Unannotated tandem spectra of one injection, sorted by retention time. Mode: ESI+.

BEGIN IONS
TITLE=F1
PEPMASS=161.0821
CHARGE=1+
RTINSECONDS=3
161.0823 999
120.0557 917
93.0448 588
121.0635 227
96.0444 203
134.0713 187
119.0605 185
95.0604 146
92.0494 102
111.0552 88
79.0291 86
108.0555 58
107.0605 53
END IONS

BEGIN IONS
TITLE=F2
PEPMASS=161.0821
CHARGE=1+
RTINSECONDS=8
161.0823 999
120.0556 926
93.0448 523
121.0634 281
96.0444 234
134.0712 223
119.0603 184
95.0604 165
92.0494 113
111.0553 111
79.0292 109
108.0555 58
107.0604 56
END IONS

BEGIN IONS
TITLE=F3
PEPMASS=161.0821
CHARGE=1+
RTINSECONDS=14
161.0822 999
120.0556 838
93.0448 436
121.0636 232
119.0604 207
134.0713 174
96.0444 169
95.0602 132
79.0292 103
92.0494 102
108.0555 87
111.0553 44
105.0698 43
107.0605 41
END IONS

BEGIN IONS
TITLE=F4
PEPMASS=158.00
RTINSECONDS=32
125.0025 999
106.9920 579
97.0077 368
78.9972 129
END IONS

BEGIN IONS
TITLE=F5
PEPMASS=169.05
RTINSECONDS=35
128.0192 999
146.0298 221
110.0086 178
100.0243 165
118.0349 80
82.0139 59
105.0033 58
86.9927 46
END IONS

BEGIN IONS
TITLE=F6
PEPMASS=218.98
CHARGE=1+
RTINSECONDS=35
218.9839 999
200.9731 154
190.9889 144
195.9742 44
162.9941 26
134.9990 25
172.9781 19
84.9598 18
194.9731 10
182.9616 10
153.0099 8
213.9855 8
END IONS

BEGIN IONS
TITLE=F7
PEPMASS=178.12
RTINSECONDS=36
178.1226 999
119.0492 409
91.0543 129
END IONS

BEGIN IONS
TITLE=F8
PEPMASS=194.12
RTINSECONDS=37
194.1175 999
135.0440 463
130.0167 228
107.0493 41
112.0063 40
148.0277 40
102.0218 22
134.8866 20
END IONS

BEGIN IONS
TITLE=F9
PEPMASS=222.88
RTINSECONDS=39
164.9206 999
END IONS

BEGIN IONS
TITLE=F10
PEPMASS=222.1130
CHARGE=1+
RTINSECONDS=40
222.1125 999
163.0391 320
119.0492 94
178.1224 83
204.1019 50
135.0440 39
163.0757 35
204.1383 32
91.0542 22
138.0545 14
END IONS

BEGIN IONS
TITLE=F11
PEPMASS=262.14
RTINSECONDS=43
262.1437 999
244.1345 18
174.9388 17
202.1222 13
216.1387 12
197.9534 12
146.0961 12
203.0707 7
200.1436 6
216.1030 6
86.0964 6
192.1021 5
215.9645 5
END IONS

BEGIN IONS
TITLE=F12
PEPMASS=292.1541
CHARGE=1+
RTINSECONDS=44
292.1545 999
274.1060 14
274.1445 12
195.9586 10
248.1644 8
145.1019 6
153.8761 6
END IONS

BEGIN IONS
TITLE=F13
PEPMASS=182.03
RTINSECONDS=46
159.0133 999
130.9820 161
116.9662 134
144.9975 102
156.9976 76
80.9453 42
END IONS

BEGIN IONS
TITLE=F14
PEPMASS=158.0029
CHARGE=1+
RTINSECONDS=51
125.0025 999
106.9919 520
97.0077 332
78.9972 107
84.9598 70
111.9683 48
END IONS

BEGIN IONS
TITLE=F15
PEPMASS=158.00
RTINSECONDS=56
125.0025 999
106.9920 560
97.0076 359
78.9972 115
END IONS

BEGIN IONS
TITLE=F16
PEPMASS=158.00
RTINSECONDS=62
125.0025 999
106.9920 569
97.0076 354
78.9973 118
END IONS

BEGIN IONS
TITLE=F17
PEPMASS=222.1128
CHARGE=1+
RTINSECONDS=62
222.1125 999
119.0491 178
178.1228 167
135.0440 69
91.0542 60
163.0386 48
181.0110 46
163.0755 23
138.0657 22
204.1007 15
176.1065 14
99.0441 11
123.1472 10
126.0625 9
76.0776 9
END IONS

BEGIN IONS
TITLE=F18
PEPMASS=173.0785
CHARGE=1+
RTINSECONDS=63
173.0786 999
150.0143 579
122.0192 322
132.0037 135
127.0391 60
149.9404 58
99.0033 51
131.9300 36
109.1012 27
90.9033 27
END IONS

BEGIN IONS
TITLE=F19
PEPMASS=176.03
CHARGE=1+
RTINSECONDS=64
171.0265 999
125.0025 686
153.0158 448
106.9920 364
173.0056 274
158.0031 269
120.0808 178
97.0076 175
154.9952 75
END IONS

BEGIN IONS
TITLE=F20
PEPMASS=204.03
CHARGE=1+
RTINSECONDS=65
181.0107 999
182.9900 167
171.0266 115
153.0160 60
END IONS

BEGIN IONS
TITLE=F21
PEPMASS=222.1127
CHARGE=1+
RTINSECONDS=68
222.1125 999
178.1226 223
119.0492 217
163.0388 92
135.0440 86
158.0809 69
91.0542 69
181.0102 56
204.1020 54
163.0759 25
178.0875 18
204.1382 16
124.0757 13
169.9580 11
217.0701 11
148.9065 11
END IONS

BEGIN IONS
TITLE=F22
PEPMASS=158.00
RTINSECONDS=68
125.0025 999
106.9920 513
97.0076 340
78.9972 113
END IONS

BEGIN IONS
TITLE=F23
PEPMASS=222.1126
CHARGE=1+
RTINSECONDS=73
222.1127 999
119.0493 244
178.1225 240
91.0544 68
135.0441 66
158.0812 57
204.1015 52
163.0392 49
163.0746 17
204.1390 15
118.0413 12
END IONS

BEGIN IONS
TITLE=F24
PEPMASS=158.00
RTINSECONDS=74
125.0025 999
106.9920 551
97.0077 365
78.9972 119
END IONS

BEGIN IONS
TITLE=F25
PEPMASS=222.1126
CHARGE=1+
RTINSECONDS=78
222.1127 999
178.1225 302
119.0493 252
163.0392 102
91.0542 99
135.0440 68
204.1023 66
163.0756 28
118.0414 17
178.0867 17
190.1084 14
204.1394 14
146.8569 14
157.9737 14
END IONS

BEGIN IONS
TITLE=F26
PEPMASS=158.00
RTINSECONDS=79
125.0025 999
106.9920 582
97.0076 357
78.9972 109
END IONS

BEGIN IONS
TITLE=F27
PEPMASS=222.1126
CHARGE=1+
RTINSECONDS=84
222.1127 999
178.1227 239
119.0491 237
163.0390 133
135.0442 69
91.0541 62
204.1026 55
118.0414 19
204.1378 15
176.0709 12
102.0665 12
190.1085 12
82.0877 11
130.1048 10
END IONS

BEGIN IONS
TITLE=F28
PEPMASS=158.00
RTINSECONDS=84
125.0025 999
106.9919 546
97.0076 352
78.9972 114
END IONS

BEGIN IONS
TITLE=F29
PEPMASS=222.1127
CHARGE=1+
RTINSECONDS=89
222.1126 999
178.1228 253
119.0493 206
163.0389 182
135.0441 99
91.0541 73
204.1382 42
204.1022 22
118.0417 14
END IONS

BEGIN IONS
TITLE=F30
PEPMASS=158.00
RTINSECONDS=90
125.0026 999
106.9920 536
97.0077 352
78.9972 118
END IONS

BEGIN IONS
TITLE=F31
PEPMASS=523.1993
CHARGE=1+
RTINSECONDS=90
523.2000 999
377.1419 465
231.0845 107
END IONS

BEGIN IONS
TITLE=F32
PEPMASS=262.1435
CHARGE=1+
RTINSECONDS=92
262.1436 999
244.1366 17
173.0466 12
202.1233 10
90.9768 9
184.9447 8
96.0559 7
79.8915 7
END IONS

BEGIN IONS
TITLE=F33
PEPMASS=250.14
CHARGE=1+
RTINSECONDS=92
250.1436 999
232.1338 45
226.9545 34
232.0963 32
203.9382 30
208.9422 17
190.1223 13
204.1376 11
206.1176 9
111.0438 8
142.0488 7
END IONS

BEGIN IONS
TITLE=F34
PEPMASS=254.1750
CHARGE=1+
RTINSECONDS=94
254.1753 999
236.0918 12
194.1176 10
236.1652 8
112.0875 8
159.0393 7
87.0442 6
END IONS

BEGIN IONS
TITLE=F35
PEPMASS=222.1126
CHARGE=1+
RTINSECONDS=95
222.1127 999
178.1227 258
119.0492 203
163.0390 160
91.0542 69
204.1013 61
204.1376 53
135.0436 42
163.0751 18
107.0488 12
97.0282 11
140.0415 11
END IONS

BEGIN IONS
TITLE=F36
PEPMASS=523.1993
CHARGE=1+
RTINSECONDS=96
523.1993 999
377.1419 585
231.0838 143
END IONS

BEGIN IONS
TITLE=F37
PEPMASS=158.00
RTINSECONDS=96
125.0025 999
106.9920 638
97.0076 374
78.9972 134
END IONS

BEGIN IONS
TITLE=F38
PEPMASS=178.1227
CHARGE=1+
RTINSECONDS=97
178.1226 999
119.0492 397
91.0543 104
END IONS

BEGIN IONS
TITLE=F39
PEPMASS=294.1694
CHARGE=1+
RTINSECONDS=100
294.1700 999
276.1627 16
276.0894 12
276.1277 12
93.0498 9
164.1978 7
136.8540 7
END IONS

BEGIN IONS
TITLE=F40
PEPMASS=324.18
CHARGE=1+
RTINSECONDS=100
324.1802 999
306.0970 23
306.1719 17
306.1388 15
264.1587 15
280.1924 14
136.9149 9
END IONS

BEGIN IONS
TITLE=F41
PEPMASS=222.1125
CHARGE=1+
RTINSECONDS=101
222.1128 999
119.0492 275
178.1229 252
163.0392 148
135.0446 85
91.0542 57
204.1380 40
163.0750 25
204.1018 21
176.1066 17
176.0912 15
204.0663 13
178.0852 12
END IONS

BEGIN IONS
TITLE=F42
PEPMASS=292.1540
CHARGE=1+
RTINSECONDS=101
292.1548 999
274.1443 21
192.1021 10
206.1167 10
142.0318 10
239.7382 8
END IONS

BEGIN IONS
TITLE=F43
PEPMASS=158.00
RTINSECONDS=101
125.0027 999
106.9921 567
97.0077 351
78.9973 112
END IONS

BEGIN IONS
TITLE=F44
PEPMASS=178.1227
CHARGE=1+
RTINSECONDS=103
178.1227 999
119.0492 418
91.0543 125
END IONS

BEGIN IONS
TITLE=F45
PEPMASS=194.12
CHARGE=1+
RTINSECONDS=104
194.1175 999
135.0440 446
107.0491 33
170.9734 21
END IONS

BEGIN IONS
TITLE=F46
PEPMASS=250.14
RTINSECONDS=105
250.1438 999
232.1336 36
226.9545 35
232.0967 34
208.9435 28
203.9390 14
204.1385 14
226.9237 12
176.1064 11
206.1179 11
188.1264 10
190.1211 9
204.1028 9
222.1127 8
190.0853 7
160.1123 7
134.0328 6
END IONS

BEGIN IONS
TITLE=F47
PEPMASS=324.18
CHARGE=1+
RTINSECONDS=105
324.1805 999
306.0970 37
306.1385 22
306.1713 19
307.1295 15
278.1776 15
280.1908 13
222.1133 11
130.1222 11
117.9218 9
102.0531 9
75.9023 9
161.8734 9
END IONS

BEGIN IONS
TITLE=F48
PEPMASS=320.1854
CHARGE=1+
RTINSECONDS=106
320.1859 999
302.1080 17
302.1410 17
145.8517 15
214.7726 14
221.0802 13
185.2356 13
86.0606 13
124.0754 13
203.0119 12
END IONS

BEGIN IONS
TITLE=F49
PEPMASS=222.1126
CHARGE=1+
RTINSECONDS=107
222.1127 999
119.0493 269
178.1227 268
163.0389 165
91.0543 85
135.0435 67
204.1006 38
163.0752 23
204.1384 20
186.0929 12
89.0378 12
121.9615 11
END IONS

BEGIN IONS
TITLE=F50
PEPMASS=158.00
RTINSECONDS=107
125.0026 999
106.9920 554
97.0077 346
78.9973 130
END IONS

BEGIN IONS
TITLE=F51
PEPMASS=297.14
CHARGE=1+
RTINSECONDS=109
297.1424 999
279.1329 145
232.9286 91
261.1228 79
279.0983 46
251.1043 19
159.0790 15
233.0799 15
208.0970 14
250.9382 13
244.9179 12
214.9169 11
123.0795 11
END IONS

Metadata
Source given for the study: environmental samples
Instrument: Q Exactive
Preparation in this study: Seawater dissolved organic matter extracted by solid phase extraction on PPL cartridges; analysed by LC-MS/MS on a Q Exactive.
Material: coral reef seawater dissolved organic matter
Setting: coral reef
Extract: PPL solid phase extraction
Title: Coral Reef DOM - HRAMP
